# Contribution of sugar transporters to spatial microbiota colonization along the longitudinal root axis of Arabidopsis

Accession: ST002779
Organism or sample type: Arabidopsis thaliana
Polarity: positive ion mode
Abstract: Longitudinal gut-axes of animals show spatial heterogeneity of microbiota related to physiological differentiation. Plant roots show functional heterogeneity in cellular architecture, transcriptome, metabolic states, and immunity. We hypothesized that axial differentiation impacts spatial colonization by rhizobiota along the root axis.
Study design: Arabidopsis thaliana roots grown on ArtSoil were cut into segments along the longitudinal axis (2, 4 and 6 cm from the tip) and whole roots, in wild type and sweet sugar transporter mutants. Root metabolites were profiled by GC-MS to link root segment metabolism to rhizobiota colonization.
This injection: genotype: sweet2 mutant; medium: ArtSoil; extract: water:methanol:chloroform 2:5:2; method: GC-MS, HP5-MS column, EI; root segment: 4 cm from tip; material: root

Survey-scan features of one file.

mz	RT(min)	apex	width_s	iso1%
153.0	15.11	2.7e3	1	-
128.1	15.11	2.3e3	2	-
189.0	15.11	1.9e4	2	-
203.1	15.11	1.8e4	2	-
117.0	15.11	1.8e4	2	13
169.0	15.11	1.6e4	2	-
305.1	15.11	1.5e4	1	-
361.2	15.11	1.2e4	1	39
157.0	15.11	1.1e4	2	20
143.0	15.11	1.1e4	2	17
257.1	15.11	1.0e4	2	26
271.1	15.11	1.0e4	1	29
93.0	15.11	1.0e4	2	10
163.0	15.11	9.3e3	2	16
206.0	15.11	9.3e3	2	-
231.1	15.11	9.3e3	1	-
345.1	15.11	8.7e3	2	35
307.1	15.11	7.7e3	2	32
215.1	15.11	7.7e3	2	-
259.1	15.11	7.5e3	2	-
233.1	15.11	7.0e3	2	-
167.0	15.11	7.0e3	2	-
229.1	15.11	7.0e3	2	-
317.1	15.11	6.7e3	1	-
232.1	15.11	6.6e3	2	-
101.0	15.11	6.5e3	2	-
150.0	15.11	6.4e3	2	-
225.0	15.11	6.1e3	2	21
190.1	15.11	5.9e3	2	-
177.1	15.11	5.9e3	2	21
331.1	15.11	5.7e3	2	-
159.0	15.11	5.5e3	1	-
155.0	15.11	4.9e3	2	-
113.0	15.11	4.8e3	2	-
183.0	15.11	4.6e3	2	-
137.0	15.11	4.5e3	2	12
450.2	15.11	4.2e3	1	-
109.0	15.11	4.1e3	2	-
230.1	15.11	4.1e3	2	-
116.1	15.11	4.1e3	2	-
171.0	15.11	4.1e3	2	-
115.0	15.11	4.0e3	2	-
239.0	15.11	3.9e3	2	24
170.0	15.11	3.9e3	2	-
175.0	15.11	3.8e3	2	-
81.0	15.11	3.7e3	2	-
151.0	15.11	3.6e3	2	-
216.1	15.11	3.5e3	2	-
89.0	15.11	3.3e3	2	-
165.0	15.11	3.3e3	2	-
227.0	15.11	3.0e3	2	-
347.1	15.11	3.0e3	1	33
142.0	15.11	2.9e3	2	-
253.0	15.11	2.8e3	2	-
161.0	15.11	2.8e3	2	-
85.0	15.11	2.6e3	2	-
260.0	15.11	2.6e3	2	-
318.1	15.11	2.6e3	2	-
139.0	15.11	2.5e3	1	-
255.0	15.11	2.4e3	2	-
241.0	15.11	2.3e3	2	-
168.0	15.11	2.3e3	2	-
246.1	15.11	2.2e3	2	-
102.0	15.11	2.2e3	2	-
111.0	15.11	2.2e3	2	-
99.0	15.11	2.2e3	2	-
200.0	15.11	2.2e3	2	-
234.0	15.11	2.1e3	2	-
156.0	15.11	2.1e3	2	-
265.0	15.11	1.1e4	3	28
306.1	15.11	1.1e4	2	-
381.1	15.11	8.6e3	1	32
383.1	15.11	5.2e3	2	33
145.0	15.11	5.2e3	3	-
360.1	15.11	5.0e3	2	-
95.0	15.11	3.9e3	2	-
201.0	15.11	3.8e3	2	-
242.1	15.11	3.7e3	2	-
237.0	15.11	3.5e3	1	-
486.2	15.11	3.3e3	1	-
379.1	15.11	3.2e3	1	31
471.2	15.11	3.1e3	1	41
263.0	15.11	2.8e3	2	-
174.0	15.11	2.1e3	2	-
473.1	15.11	2.0e3	3	35
87.0	15.12	2.4e3	3	-
488.1	15.12	2.1e3	3	-
96.0	15.12	2.0e3	3	-
285.0	15.13	2.1e3	2	27
327.0	15.13	1.7e4	2	32
267.0	15.13	1.5e4	2	31
401.0	15.13	1.3e4	2	39
325.0	15.13	1.2e4	2	36
399.0	15.13	1.0e4	2	41
369.1	15.13	5.1e3	2	38
279.0	15.13	4.6e3	2	-
385.0	15.13	3.8e3	2	-
248.9	15.13	3.5e3	2	27
413.0	15.13	2.7e3	2	-
323.0	15.13	2.1e3	2	-
